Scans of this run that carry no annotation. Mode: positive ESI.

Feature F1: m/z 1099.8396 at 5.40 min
561.4122 [100%]
562.4164 [34%]
563.4249 [14%]
559.3960 [6%]
564.4309 [5%]
560.3925 [3%]
595.3568 [3%]
635.4874 [2%]
633.4658 [2%]
283.1914 [1%]
634.4742 [1%]
339.2652 [1%]
557.3799 [1%]
561.3034 [1%]
631.4624 [1%]

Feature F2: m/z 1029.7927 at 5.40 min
561.4120 [100%]
562.4177 [37%]
491.3700 [22%]
563.4221 [14%]
492.3739 [6%]
559.3959 [6%]
583.3976 [3%]
564.4327 [3%]
489.3549 [3%]
560.3970 [2%]
584.3986 [2%]
557.3842 [2%]
493.3828 [2%]
487.3369 [2%]
595.3546 [1%]
585.3945 [1%]
565.4435 [1%]
558.3906 [1%]

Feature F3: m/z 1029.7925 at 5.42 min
561.4119 [100%]
562.4158 [36%]
491.3702 [18%]
563.4246 [14%]
559.3981 [5%]
583.3933 [5%]
492.3720 [4%]
564.4304 [3%]
489.3570 [2%]
557.3845 [2%]
565.3817 [2%]
281.1735 [2%]
584.3978 [2%]
560.4006 [2%]
513.3568 [1%]
558.3859 [1%]
565.4346 [1%]

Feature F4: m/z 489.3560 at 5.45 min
489.3530 [100%]
321.2422 [33%]
487.3383 [32%]
209.1149 [26%]
211.1293 [23%]
303.2278 [12%]
191.1041 [10%]
433.3636 [9%]
473.3613 [8%]
265.1778 [8%]
207.0991 [8%]
322.2387 [7%]
135.1189 [7%]
239.1628 [7%]
405.3754 [6%]
264.1747 [6%]
301.2173 [6%]
475.3779 [6%]

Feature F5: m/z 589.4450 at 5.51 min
589.4429 [100%]
339.2485 [36%]
587.5462 [27%]
587.4297 [20%]
573.4503 [8%]
337.2411 [7%]
447.3174 [6%]
277.2170 [6%]
575.4628 [5%]
586.4162 [5%]
147.1196 [5%]
557.4397 [5%]
574.4641 [5%]
557.4616 [4%]
279.2289 [4%]
556.4470 [4%]
443.3445 [4%]
401.3300 [4%]

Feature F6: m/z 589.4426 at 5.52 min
589.4457 [100%]
339.2501 [34%]
587.5513 [30%]
587.4262 [25%]
573.4518 [10%]
401.3380 [10%]
557.4528 [9%]
575.4662 [9%]
586.4106 [8%]
505.2639 [8%]
291.2382 [6%]
558.4683 [6%]
279.2298 [6%]
173.1311 [5%]
161.1292 [5%]
435.3433 [5%]
555.4437 [5%]
149.1329 [5%]

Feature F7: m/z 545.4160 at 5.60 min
543.3997 [100%]
545.4190 [78%]
529.4269 [13%]
542.3837 [11%]
227.2007 [11%]
511.4103 [10%]
281.2491 [10%]
282.2557 [9%]
506.4200 [9%]
494.4138 [9%]
217.1936 [8%]
95.0861 [8%]
147.1132 [8%]
263.2398 [8%]
348.2989 [8%]
431.3462 [7%]
163.1155 [7%]
508.4317 [6%]

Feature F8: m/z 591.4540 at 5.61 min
589.4443 [100%]
591.4601 [56%]
575.4667 [32%]
279.2353 [22%]
557.4568 [22%]
559.4719 [19%]
573.4467 [18%]
339.2517 [16%]
588.5518 [14%]
589.3934 [13%]
539.4474 [12%]
389.3436 [12%]
403.3553 [12%]
405.3729 [10%]
397.3192 [8%]
576.4793 [7%]
257.1923 [7%]
340.2530 [7%]

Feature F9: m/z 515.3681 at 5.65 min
237.1469 [100%]
265.1762 [100%]
273.1816 [85%]
247.1674 [76%]
515.3724 [57%]
512.5024 [56%]
291.1963 [44%]
266.1782 [36%]
274.1862 [25%]
513.5211 [24%]
454.3962 [18%]
215.1624 [16%]
293.2033 [16%]
229.1886 [15%]
284.1911 [15%]
111.0795 [15%]
239.1678 [15%]
292.2058 [15%]

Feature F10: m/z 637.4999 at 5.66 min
637.5063 [100%]
635.4805 [44%]
634.4740 [29%]
635.4268 [15%]
633.4689 [8%]
635.3827 [7%]
359.2509 [7%]
195.0687 [7%]
473.3618 [6%]
416.2694 [6%]
298.0927 [6%]
634.3716 [6%]
285.1425 [5%]
277.2191 [5%]
499.3898 [5%]
437.2264 [5%]
319.0992 [5%]
162.9039 [5%]

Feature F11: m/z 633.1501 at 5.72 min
633.1518 [100%]
373.1014 [12%]
631.4475 [9%]
337.1670 [7%]
357.0615 [7%]
615.4576 [6%]
356.0711 [5%]
631.4951 [4%]
465.3932 [4%]
372.0960 [3%]
473.3579 [3%]
361.2381 [3%]
541.4690 [3%]
401.3969 [3%]
373.2290 [2%]
253.0503 [2%]
321.2452 [2%]
505.0546 [2%]

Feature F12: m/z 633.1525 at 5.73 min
633.1518 [100%]
631.4524 [18%]
331.1002 [12%]
630.4404 [11%]
373.1071 [10%]
631.3665 [8%]
372.0941 [7%]
355.0691 [5%]
356.0746 [5%]
335.1504 [5%]
359.0605 [5%]
336.2198 [5%]
525.4680 [5%]
631.5256 [5%]
147.8199 [5%]
257.2231 [4%]
283.0498 [4%]
630.2402 [4%]

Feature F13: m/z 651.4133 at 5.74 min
651.4138 [100%]
391.1976 [26%]
371.1772 [20%]
648.4495 [12%]
633.3935 [11%]
391.3618 [10%]
389.1799 [9%]
649.4069 [9%]
435.3488 [9%]
634.4045 [9%]
299.1420 [8%]
431.3485 [8%]
393.1955 [8%]
293.1086 [7%]
531.2075 [7%]
648.7577 [7%]
283.0943 [7%]
395.2047 [7%]

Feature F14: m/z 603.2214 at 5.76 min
309.1233 [100%]
603.2136 [65%]
600.4355 [52%]
299.1358 [43%]
263.1184 [40%]
601.4974 [39%]
321.1260 [33%]
237.1205 [29%]
339.2458 [29%]
584.2488 [28%]
291.1078 [27%]
601.4553 [27%]
319.0824 [25%]
600.4966 [25%]
322.1247 [24%]
559.2413 [23%]
483.3741 [21%]
425.3469 [20%]

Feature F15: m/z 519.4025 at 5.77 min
519.4045 [100%]
239.1620 [76%]
517.3851 [29%]
303.2281 [16%]
240.1661 [15%]
377.2655 [11%]
505.4172 [10%]
391.3544 [8%]
405.3638 [8%]
207.1732 [6%]
503.4162 [6%]
237.1426 [6%]
247.1641 [5%]
487.4196 [5%]
119.0840 [4%]
255.2116 [4%]
485.4031 [4%]
293.2209 [4%]

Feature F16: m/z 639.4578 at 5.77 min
639.4549 [100%]
359.2133 [27%]
637.4448 [15%]
306.0992 [12%]
637.1494 [8%]
353.2940 [7%]
140.0649 [7%]
307.1085 [7%]
324.1096 [7%]
637.5115 [6%]
323.0956 [6%]
200.1754 [6%]
333.0991 [5%]
636.4901 [5%]
297.1200 [5%]
361.2174 [5%]
279.2339 [5%]
319.0815 [5%]

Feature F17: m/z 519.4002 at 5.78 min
239.1618 [100%]
519.4037 [78%]
303.2320 [19%]
517.3826 [10%]
240.1633 [8%]
503.4089 [7%]
505.4182 [5%]
391.3681 [4%]
265.1861 [4%]
467.3951 [3%]
129.0552 [3%]
304.2299 [3%]
363.3308 [3%]
173.1158 [3%]
268.9395 [3%]
295.2148 [3%]
333.2435 [2%]
313.2103 [2%]

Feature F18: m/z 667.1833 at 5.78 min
631.1629 [100%]
632.1639 [70%]
665.5411 [30%]
663.1592 [29%]
667.1919 [28%]
633.1609 [18%]
590.1725 [14%]
439.2030 [12%]
603.1816 [12%]
299.1413 [11%]
331.1047 [11%]
629.3792 [11%]
235.1292 [10%]
495.2596 [10%]
629.1815 [10%]
547.1247 [9%]
665.4914 [9%]
665.4440 [9%]

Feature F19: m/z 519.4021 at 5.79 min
519.4024 [100%]
239.1622 [77%]
303.2285 [21%]
240.1664 [12%]
517.3817 [10%]
505.4243 [8%]
503.4087 [7%]
237.1834 [4%]
389.3522 [3%]
377.2660 [3%]
445.4075 [3%]
485.4026 [3%]
237.1461 [3%]
235.1673 [3%]
321.2347 [3%]
347.2850 [3%]
517.3010 [3%]
391.3616 [3%]

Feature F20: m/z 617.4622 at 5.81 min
337.2356 [100%]
339.2501 [97%]
615.4581 [90%]
338.2387 [27%]
340.2515 [19%]
540.0036 [18%]
335.2167 [16%]
477.9922 [8%]
614.4455 [8%]
393.9743 [8%]
289.9437 [6%]
558.0181 [6%]
317.2020 [5%]

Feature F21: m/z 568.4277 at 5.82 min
568.4274 [100%]
476.3651 [29%]
338.2591 [16%]
551.4644 [16%]
299.2563 [13%]
145.1025 [13%]
197.1294 [13%]
477.3743 [13%]
566.4161 [12%]
430.3235 [10%]
185.1305 [9%]
336.2490 [9%]
279.2322 [8%]
277.2169 [8%]
339.2523 [8%]
159.1151 [8%]
282.2810 [7%]
565.5662 [7%]

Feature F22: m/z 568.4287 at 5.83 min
568.4279 [100%]
476.3689 [27%]
197.1331 [16%]
173.1327 [16%]
133.1023 [16%]
477.3762 [14%]
566.4127 [14%]
209.1339 [13%]
145.1011 [10%]
338.2603 [10%]
237.1633 [10%]
132.0902 [8%]
157.1008 [8%]
279.2284 [8%]
119.0849 [8%]
135.1156 [7%]
282.2845 [7%]
191.1423 [7%]

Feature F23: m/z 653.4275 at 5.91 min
391.1978 [100%]
653.4269 [39%]
393.1942 [31%]
373.1904 [25%]
392.2023 [19%]
371.1753 [17%]
389.1819 [16%]
651.4254 [16%]
375.1797 [14%]
394.2043 [9%]
281.2509 [8%]
619.4335 [8%]
374.1841 [7%]
621.4299 [7%]
279.2319 [6%]
317.2690 [6%]
463.3029 [5%]
331.1129 [5%]

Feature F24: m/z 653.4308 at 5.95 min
391.1997 [100%]
653.4257 [49%]
373.1880 [44%]
393.1977 [39%]
389.1861 [16%]
375.1835 [14%]
394.1987 [11%]
371.1673 [11%]
392.2039 [10%]
651.4067 [7%]
621.4396 [6%]
263.2423 [5%]
374.1912 [5%]
281.2490 [4%]
189.0064 [4%]
405.3725 [4%]
285.0930 [4%]
395.1929 [4%]

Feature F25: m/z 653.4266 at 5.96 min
391.1992 [100%]
393.1937 [45%]
653.4277 [31%]
371.1700 [21%]
373.1825 [21%]
392.1999 [20%]
374.1871 [14%]
389.1844 [11%]
375.1841 [8%]
281.2461 [8%]
650.5203 [6%]
651.4355 [5%]
156.9805 [5%]
317.2678 [5%]
172.9903 [5%]
394.2046 [4%]
619.4324 [4%]
321.1478 [4%]

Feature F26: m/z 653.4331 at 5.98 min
391.1972 [100%]
373.1843 [42%]
653.4280 [35%]
392.2005 [25%]
393.1931 [22%]
371.1698 [15%]
651.4064 [9%]
281.2505 [8%]
299.2581 [7%]
374.1894 [7%]
651.3387 [6%]
375.2011 [6%]
353.1620 [6%]
635.4099 [6%]
389.1825 [5%]
627.4072 [5%]
395.1959 [5%]
547.2079 [5%]

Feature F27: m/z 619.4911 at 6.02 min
619.4910 [100%]
339.2501 [17%]
617.4747 [16%]
337.2349 [4%]
340.2534 [3%]
540.0100 [3%]
616.4601 [1%]
393.9695 [1%]
331.9504 [1%]
477.9917 [1%]
605.5206 [1%]
341.2581 [1%]
558.0177 [1%]
341.2035 [1%]
279.0945 [1%]
289.9408 [1%]

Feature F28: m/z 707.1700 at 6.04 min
707.1674 [100%]
373.1041 [6%]
355.0705 [6%]
356.0733 [5%]
357.0694 [5%]
371.1019 [5%]
297.0844 [5%]
224.0614 [4%]
447.1161 [4%]
225.0595 [3%]
372.1046 [3%]
675.4168 [3%]
430.0851 [3%]
449.1153 [3%]
299.0605 [2%]
705.4753 [2%]
642.4636 [2%]
646.4362 [2%]

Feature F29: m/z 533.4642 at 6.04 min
282.2795 [100%]
299.3043 [38%]
281.2936 [18%]
531.4384 [15%]
283.2790 [15%]
497.4409 [9%]
531.3894 [9%]
501.4690 [8%]
415.3513 [8%]
513.4247 [8%]
140.0716 [7%]
226.9441 [6%]
81.0714 [6%]
336.8026 [6%]
124.1173 [6%]
237.2174 [5%]
530.4467 [5%]
127.0716 [5%]

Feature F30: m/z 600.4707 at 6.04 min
579.5000 [100%]
597.4531 [77%]
598.4554 [57%]
561.4891 [52%]
600.4708 [49%]
580.5064 [45%]
281.2481 [39%]
299.2601 [39%]
562.4966 [29%]
419.3890 [25%]
139.1105 [24%]
377.3815 [17%]
319.2304 [15%]
279.2298 [14%]
153.0905 [13%]
199.1642 [12%]
419.3652 [12%]
437.4009 [12%]

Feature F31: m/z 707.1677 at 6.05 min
707.1681 [100%]
374.0948 [7%]
299.0572 [5%]
373.0942 [4%]
357.0666 [4%]
703.4034 [4%]
342.0243 [3%]
372.1006 [3%]
223.0623 [3%]
355.0689 [3%]
447.1237 [3%]
445.1230 [3%]
430.0909 [3%]
371.0973 [3%]
225.0682 [2%]
641.4648 [2%]
539.4120 [2%]
431.0852 [2%]

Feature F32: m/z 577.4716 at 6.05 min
559.4704 [100%]
541.4579 [41%]
561.4834 [38%]
560.4702 [32%]
575.4763 [26%]
405.3771 [23%]
391.3549 [22%]
279.2265 [18%]
558.4573 [18%]
557.4519 [17%]
449.3600 [15%]
574.4575 [14%]
171.1026 [13%]
265.2132 [13%]
523.4492 [13%]
307.2615 [10%]
542.4632 [10%]
543.4844 [9%]

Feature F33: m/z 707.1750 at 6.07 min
707.1683 [100%]
358.0841 [13%]
374.1018 [13%]
147.1246 [11%]
188.0707 [11%]
558.3018 [10%]
403.3247 [10%]
538.2168 [10%]
229.1444 [9%]
223.1322 [9%]
372.1189 [9%]
530.3284 [9%]
371.1073 [9%]
521.0765 [9%]
357.0682 [8%]
643.4174 [8%]
404.2039 [8%]
133.1023 [8%]

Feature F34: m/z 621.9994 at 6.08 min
619.4908 [100%]
620.4962 [55%]
339.2497 [33%]
340.2523 [10%]
540.0068 [8%]
558.0196 [3%]
337.2268 [3%]
393.9689 [3%]
618.4692 [3%]
455.9888 [2%]
413.9776 [2%]
331.9497 [2%]
217.0885 [2%]
289.9380 [2%]
341.2033 [2%]
620.4294 [2%]
314.9440 [2%]
307.1122 [2%]

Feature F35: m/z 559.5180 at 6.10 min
559.5169 [100%]
557.4514 [10%]
545.5024 [6%]
419.4285 [4%]
438.4421 [4%]
525.4697 [3%]
135.1146 [3%]
431.3897 [3%]
153.1250 [3%]
263.1630 [3%]
543.4750 [3%]
241.2137 [3%]
542.4552 [3%]
256.2357 [2%]
307.2654 [2%]
527.4796 [2%]
523.4490 [2%]
319.2670 [2%]

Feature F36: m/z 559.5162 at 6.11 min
559.5172 [100%]
543.4775 [5%]
544.4940 [4%]
121.1009 [4%]
437.4435 [4%]
113.1324 [4%]
541.4772 [4%]
527.4813 [4%]
219.2071 [4%]
523.3654 [3%]
447.3517 [3%]
291.3060 [3%]
515.4872 [3%]
204.1851 [3%]
557.4647 [3%]
557.9444 [3%]
235.0909 [2%]
291.2320 [2%]

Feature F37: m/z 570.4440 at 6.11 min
171.1129 [100%]
570.4414 [97%]
197.1387 [96%]
223.1538 [90%]
549.4567 [85%]
209.1327 [75%]
533.4577 [71%]
159.1166 [69%]
185.0213 [67%]
252.2044 [66%]
478.3893 [66%]
359.2709 [63%]
532.4860 [60%]
567.6450 [60%]
298.2248 [59%]
353.7964 [59%]
325.1359 [58%]
366.1780 [58%]

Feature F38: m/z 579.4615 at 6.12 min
559.4704 [100%]
405.3702 [52%]
560.4766 [46%]
561.4888 [43%]
435.3491 [28%]
147.1151 [22%]
577.4863 [21%]
562.4953 [19%]
155.1074 [17%]
419.3889 [15%]
279.2314 [15%]
391.3496 [15%]
406.3723 [15%]
324.2864 [14%]
523.4529 [13%]
577.4432 [13%]
527.4805 [12%]
543.4758 [11%]

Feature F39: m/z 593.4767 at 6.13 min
593.4800 [100%]
279.2294 [54%]
591.4570 [49%]
263.2397 [49%]
310.3139 [40%]
299.2614 [32%]
591.3973 [29%]
281.2485 [25%]
309.3237 [25%]
317.2070 [24%]
343.2232 [23%]
559.4665 [22%]
125.0986 [21%]
171.1317 [21%]
327.3383 [21%]
277.2214 [19%]
297.2340 [18%]
577.4760 [17%]

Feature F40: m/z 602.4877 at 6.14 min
599.4692 [100%]
602.4804 [37%]
600.4703 [32%]
264.2406 [6%]
321.2361 [6%]
279.2389 [5%]
281.2473 [5%]
299.2562 [5%]
600.4203 [4%]
281.1094 [4%]
263.2414 [3%]
320.2363 [3%]
337.1616 [3%]
561.3618 [3%]
335.1507 [3%]
323.1867 [3%]
334.1551 [3%]
427.3712 [3%]

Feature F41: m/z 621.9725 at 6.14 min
619.4906 [100%]
339.2507 [27%]
540.0096 [11%]
477.9893 [10%]
619.4333 [9%]
340.2533 [8%]
618.4811 [6%]
558.0094 [4%]
455.9902 [4%]
331.9576 [4%]
341.2078 [3%]
311.9467 [3%]
341.2518 [3%]
289.9435 [3%]
269.9362 [3%]
337.2410 [3%]
245.9358 [2%]
463.3559 [2%]

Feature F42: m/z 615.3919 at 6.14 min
339.2492 [100%]
281.2498 [13%]
338.1703 [13%]
613.3854 [11%]
321.2374 [10%]
340.2532 [9%]
341.2086 [7%]
337.2338 [7%]
135.1157 [6%]
237.1829 [6%]
613.4555 [6%]
613.3181 [5%]
235.1010 [5%]
506.2719 [5%]
573.3759 [5%]
596.0217 [5%]
209.0790 [5%]
318.2021 [5%]

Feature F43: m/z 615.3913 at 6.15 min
339.2483 [100%]
337.1759 [31%]
613.4627 [22%]
577.4350 [19%]
317.2126 [16%]
339.1589 [16%]
263.2385 [14%]
337.2368 [12%]
284.8145 [11%]
320.2299 [11%]
170.0127 [10%]
319.2334 [10%]
362.3138 [10%]
615.3824 [9%]
277.9099 [9%]
359.2267 [9%]
291.9176 [9%]
243.0718 [8%]

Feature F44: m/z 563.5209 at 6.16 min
561.4879 [100%]
560.5219 [94%]
545.4920 [45%]
543.4778 [20%]
546.5088 [20%]
310.3120 [15%]
547.5134 [14%]
125.1318 [13%]
529.4933 [11%]
527.4705 [9%]
309.3127 [9%]
397.3902 [8%]
301.2496 [8%]
373.3413 [8%]
528.4845 [8%]
225.1702 [7%]
531.5191 [7%]
544.4752 [7%]

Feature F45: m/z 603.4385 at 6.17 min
601.4799 [100%]
603.4464 [48%]
601.4272 [48%]
600.4671 [45%]
324.2039 [23%]
281.2458 [19%]
267.1332 [17%]
563.3714 [10%]
309.1457 [10%]
319.2257 [9%]
271.0312 [8%]
560.4619 [8%]
599.4788 [8%]
452.3395 [8%]
97.1015 [7%]
289.0812 [7%]
543.0595 [7%]
178.9970 [7%]

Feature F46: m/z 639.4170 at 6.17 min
603.4380 [100%]
601.4285 [46%]
604.4431 [40%]
361.2314 [39%]
339.1462 [28%]
639.4180 [24%]
636.4140 [22%]
339.1816 [20%]
637.4193 [20%]
313.1611 [19%]
325.2049 [19%]
619.4313 [19%]
324.2004 [18%]
341.1959 [16%]
637.4879 [15%]
279.2259 [14%]
362.2306 [14%]
602.4629 [14%]

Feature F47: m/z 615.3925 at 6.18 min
339.2501 [100%]
337.2318 [51%]
337.1706 [26%]
338.1760 [18%]
338.2420 [15%]
613.3761 [15%]
223.1649 [12%]
613.4528 [11%]
140.1432 [9%]
185.0063 [9%]
559.5124 [9%]
612.8859 [9%]
351.1815 [9%]
577.3899 [8%]
489.2465 [8%]
517.2761 [8%]
106.0285 [8%]
296.1718 [8%]

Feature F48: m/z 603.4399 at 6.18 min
601.4868 [100%]
603.4418 [58%]
600.4654 [26%]
601.4288 [16%]
585.4791 [8%]
321.2365 [6%]
324.2038 [6%]
458.3304 [6%]
325.2033 [5%]
115.9634 [5%]
358.2122 [5%]
264.9956 [4%]
214.9871 [4%]
331.2716 [4%]
179.0008 [4%]
282.2581 [4%]
476.3660 [4%]
156.9939 [4%]

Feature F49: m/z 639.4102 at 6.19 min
603.4399 [100%]
604.4321 [31%]
601.4229 [20%]
361.2314 [19%]
637.4360 [17%]
324.1987 [17%]
602.4181 [15%]
337.1637 [14%]
581.4457 [11%]
362.2344 [11%]
623.4187 [10%]
565.2946 [10%]
636.4097 [10%]
249.0762 [9%]
240.8530 [9%]
359.2097 [9%]
170.9976 [9%]
312.3028 [9%]

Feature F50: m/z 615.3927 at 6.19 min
339.2492 [100%]
279.2294 [68%]
337.1663 [68%]
337.2338 [37%]
338.1716 [30%]
339.1653 [25%]
335.1494 [21%]
615.3847 [18%]
195.0647 [15%]
613.4902 [14%]
281.2465 [14%]
191.1404 [13%]
203.0226 [13%]
239.0577 [13%]
613.4492 [13%]
238.1865 [12%]
219.0675 [12%]
300.2620 [11%]

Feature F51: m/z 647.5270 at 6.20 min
647.5206 [100%]
645.4971 [39%]
645.4532 [29%]
337.1597 [19%]
311.1171 [18%]
339.2532 [18%]
353.1675 [16%]
604.4373 [14%]
628.4190 [14%]
368.2679 [13%]
185.0098 [13%]
614.3651 [13%]
124.0887 [12%]
233.0873 [12%]
605.4683 [12%]
224.9086 [11%]
588.1742 [11%]
367.9920 [11%]

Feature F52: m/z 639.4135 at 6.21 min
603.4341 [100%]
604.4394 [25%]
324.2005 [14%]
637.4375 [12%]
361.2360 [11%]
601.4127 [6%]
267.1332 [6%]
185.0781 [6%]
359.1452 [6%]
408.8860 [5%]
602.4175 [5%]
605.4451 [5%]
261.9187 [4%]
341.1338 [4%]
188.0910 [4%]
453.2932 [4%]
545.4943 [4%]
559.3010 [4%]

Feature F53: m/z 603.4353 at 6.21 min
601.4806 [100%]
603.4354 [89%]
601.4236 [37%]
324.2029 [31%]
600.4637 [31%]
217.2048 [9%]
574.9745 [9%]
267.1409 [9%]
190.8965 [7%]
237.1121 [7%]
439.2422 [7%]
585.4870 [7%]
193.1540 [6%]
301.2098 [6%]
528.1357 [6%]
157.1206 [6%]
393.1862 [6%]
242.1548 [6%]

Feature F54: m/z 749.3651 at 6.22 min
581.4587 [100%]
582.4579 [53%]
664.0452 [21%]
709.3806 [21%]
583.3752 [19%]
711.3639 [14%]
235.1664 [13%]
555.4520 [12%]
609.3525 [12%]
471.0685 [12%]
585.9883 [12%]
686.4327 [11%]
101.0699 [11%]
249.1439 [11%]
431.3542 [11%]
159.0762 [11%]
618.5021 [11%]
632.3826 [11%]

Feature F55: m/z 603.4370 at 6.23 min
603.4341 [100%]
601.4758 [85%]
600.4625 [18%]
324.2043 [17%]
601.4240 [10%]
587.5054 [9%]
319.2253 [7%]
569.3773 [6%]
601.5410 [6%]
160.9794 [6%]
132.0100 [5%]
388.2309 [5%]
332.2513 [5%]
524.9535 [5%]
301.2177 [5%]
437.2350 [5%]
174.0589 [4%]
320.2297 [4%]

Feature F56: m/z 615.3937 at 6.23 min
337.1664 [100%]
339.2486 [80%]
338.1726 [50%]
279.2326 [43%]
335.1474 [32%]
241.0533 [24%]
280.2305 [24%]
615.3909 [24%]
273.0988 [23%]
281.2456 [23%]
299.2621 [22%]
613.4470 [22%]
284.8125 [20%]
123.1215 [19%]
115.9657 [18%]
353.2089 [18%]
519.2704 [17%]
181.0508 [17%]

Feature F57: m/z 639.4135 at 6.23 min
603.4387 [100%]
604.4402 [46%]
601.4248 [17%]
637.4313 [15%]
324.2051 [10%]
124.0862 [9%]
243.1535 [8%]
619.4342 [8%]
139.1158 [7%]
602.4268 [7%]
162.9761 [7%]
281.0805 [6%]
176.0344 [6%]
338.1466 [6%]
208.9126 [6%]
341.2128 [6%]
569.5471 [6%]
206.9906 [6%]

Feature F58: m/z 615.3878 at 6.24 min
279.2301 [100%]
339.1672 [94%]
339.2506 [83%]
337.2378 [55%]
337.1661 [41%]
225.0386 [25%]
613.4299 [25%]
575.4081 [24%]
317.2225 [23%]
317.1851 [23%]
578.4185 [23%]
319.2188 [22%]
413.3623 [22%]
321.2347 [22%]
161.1305 [21%]
612.4301 [20%]
189.0017 [19%]
492.0782 [19%]

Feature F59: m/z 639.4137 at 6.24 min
603.4380 [100%]
604.4399 [67%]
324.2098 [29%]
637.4285 [25%]
525.3815 [15%]
602.4366 [12%]
605.4415 [12%]
636.5142 [11%]
362.0071 [11%]
284.8109 [11%]
601.4246 [10%]
535.1968 [9%]
80.9451 [9%]
556.7112 [8%]
343.2214 [8%]
590.9105 [8%]
352.7903 [8%]
360.1730 [8%]

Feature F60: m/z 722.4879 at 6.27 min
685.4362 [100%]
686.4433 [26%]
607.3954 [12%]
663.4521 [10%]
439.2055 [7%]
581.4470 [6%]
664.4600 [5%]
685.3763 [4%]
603.4304 [4%]
495.2599 [4%]
608.4037 [4%]
665.4688 [3%]
625.4242 [3%]
687.4470 [3%]
674.4659 [3%]
551.3351 [2%]
704.4516 [2%]
375.1496 [2%]

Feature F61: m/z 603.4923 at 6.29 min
601.4778 [100%]
603.4974 [68%]
600.4767 [31%]
324.2056 [17%]
601.2587 [9%]
307.1195 [9%]
569.3777 [8%]
586.5000 [7%]
382.3123 [7%]
429.1682 [6%]
173.1255 [6%]
582.4527 [6%]
272.8634 [6%]
599.2905 [6%]
185.0106 [6%]
532.3707 [5%]
195.0972 [5%]
231.1569 [5%]

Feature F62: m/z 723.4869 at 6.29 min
685.4348 [100%]
686.4379 [30%]
663.4494 [13%]
607.3875 [11%]
664.4579 [9%]
687.4453 [6%]
551.3332 [6%]
495.2727 [6%]
608.4020 [5%]
552.3350 [2%]
609.3959 [1%]
383.1404 [1%]
683.5415 [1%]
312.0163 [1%]
443.1489 [1%]
581.4546 [1%]
604.4448 [1%]
665.4629 [1%]

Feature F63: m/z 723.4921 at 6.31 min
685.4359 [100%]
686.4431 [25%]
663.4520 [12%]
607.3895 [10%]
664.4634 [8%]
551.3281 [8%]
687.4328 [4%]
603.4317 [4%]
665.4660 [3%]
495.2660 [3%]
685.3605 [3%]
608.3947 [3%]
552.3288 [2%]
604.4354 [2%]
441.1396 [2%]
625.4117 [2%]
439.1985 [2%]
582.4663 [1%]

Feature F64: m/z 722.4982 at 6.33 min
685.4372 [100%]
686.4432 [32%]
663.4531 [17%]
664.4661 [6%]
551.3219 [5%]
607.3872 [5%]
495.2601 [5%]
552.3287 [4%]
603.4382 [3%]
581.4457 [3%]
687.4474 [2%]
608.3970 [2%]
327.0797 [2%]
501.8138 [2%]
439.2029 [2%]
719.3553 [1%]
625.4279 [1%]
523.2466 [1%]

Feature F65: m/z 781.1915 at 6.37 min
781.1933 [100%]
357.0659 [13%]
430.0905 [12%]
617.4728 [11%]
252.1652 [10%]
299.0645 [10%]
249.0751 [9%]
620.4508 [9%]
80.9461 [9%]
373.1052 [9%]
584.4456 [9%]
249.9996 [8%]
319.2647 [8%]
625.4102 [8%]
447.1109 [8%]
723.5661 [8%]
145.0979 [8%]
726.3348 [8%]

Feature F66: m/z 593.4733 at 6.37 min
593.4788 [100%]
310.3169 [75%]
339.2492 [53%]
279.2310 [45%]
317.2011 [29%]
327.3435 [24%]
311.3149 [23%]
311.1604 [16%]
203.0617 [15%]
138.9100 [14%]
590.4511 [13%]
151.1066 [13%]
552.1254 [12%]
255.2063 [12%]
309.3199 [12%]
528.9553 [12%]
233.2238 [12%]
256.0732 [12%]

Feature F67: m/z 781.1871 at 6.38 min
781.1890 [100%]
371.1020 [15%]
372.1050 [9%]
357.0655 [6%]
356.0738 [6%]
777.2359 [6%]
429.0888 [5%]
373.0940 [5%]
355.0738 [5%]
266.9973 [4%]
299.0702 [4%]
223.0651 [4%]
224.0655 [3%]
300.0679 [3%]
297.0780 [3%]
343.0090 [3%]
149.0462 [3%]
307.0618 [3%]

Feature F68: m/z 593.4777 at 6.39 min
593.4763 [100%]
310.3131 [12%]
327.3347 [12%]
263.2376 [8%]
577.4871 [7%]
279.2495 [7%]
297.2446 [7%]
339.2536 [7%]
301.2204 [5%]
591.4517 [5%]
284.8225 [5%]
163.1456 [5%]
229.1451 [5%]
165.1241 [5%]
526.4550 [5%]
534.2955 [5%]
281.8483 [4%]
515.4781 [4%]

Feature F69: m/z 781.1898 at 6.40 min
781.1877 [100%]
372.1017 [10%]
373.0976 [8%]
446.1227 [7%]
357.0650 [6%]
430.0923 [6%]
223.0623 [6%]
299.0599 [5%]
355.0669 [5%]
371.0993 [4%]
124.0882 [3%]
447.1153 [3%]
504.1062 [3%]
445.1099 [3%]
342.0276 [3%]
431.0881 [3%]
356.0758 [2%]
643.4646 [2%]

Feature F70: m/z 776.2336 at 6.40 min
371.0977 [100%]
299.0617 [85%]
355.0699 [68%]
281.0491 [67%]
445.1179 [53%]
372.1096 [43%]
297.0822 [31%]
431.0899 [30%]
429.0898 [29%]
503.1101 [24%]
359.0306 [24%]
373.0928 [23%]
267.0038 [22%]
223.0606 [21%]
301.0525 [16%]
342.0179 [16%]
356.0702 [16%]
519.1314 [15%]

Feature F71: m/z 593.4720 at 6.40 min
593.4785 [100%]
339.2487 [31%]
570.1196 [30%]
310.3118 [24%]
343.2224 [17%]
327.3494 [15%]
309.3289 [14%]
299.2679 [13%]
297.2379 [11%]
245.2296 [11%]
279.9230 [10%]
281.2516 [10%]
284.9658 [10%]
317.1985 [9%]
321.2366 [9%]
171.1080 [9%]
198.8595 [9%]
129.9855 [9%]

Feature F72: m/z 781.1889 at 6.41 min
781.1931 [100%]
355.0726 [17%]
372.1015 [15%]
373.0975 [10%]
297.0877 [10%]
356.0723 [9%]
430.0840 [8%]
357.0703 [8%]
371.1000 [8%]
285.0088 [6%]
446.1228 [6%]
645.4500 [5%]
299.0616 [5%]
617.4763 [5%]
581.4493 [5%]
300.0584 [4%]
559.9006 [4%]
301.0569 [4%]

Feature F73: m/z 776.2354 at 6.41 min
371.0997 [100%]
355.0703 [98%]
297.0784 [85%]
223.0594 [78%]
445.1190 [68%]
429.0891 [65%]
299.0582 [63%]
341.0212 [53%]
372.1021 [38%]
373.0847 [33%]
374.1002 [32%]
430.0909 [32%]
415.0395 [31%]
301.0619 [30%]
113.0680 [29%]
356.0692 [28%]
604.4903 [27%]
604.4357 [25%]

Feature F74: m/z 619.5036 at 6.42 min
540.0057 [100%]
617.4745 [93%]
339.2566 [85%]
617.4127 [76%]
343.2263 [70%]
558.0145 [55%]
341.2083 [51%]
477.9821 [49%]
413.9775 [48%]
617.5860 [47%]
393.9678 [45%]
329.9623 [39%]
616.5844 [39%]
340.2580 [36%]
455.9868 [36%]
476.0121 [35%]
428.2131 [32%]
126.0262 [30%]

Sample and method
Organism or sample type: Homo sapiens
Instrument: maXis
Preparation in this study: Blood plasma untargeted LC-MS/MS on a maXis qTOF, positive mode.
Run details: material: blood plasma; clinical group: after antibiotics; time: 360 min after dosing; method: LC-MS/MS positive mode maXis; treatment: probe drugs (omeprazole, dextromethorphan, caffeine, midazolam)
Project: INN - Drug Metabolism Blood
Accession: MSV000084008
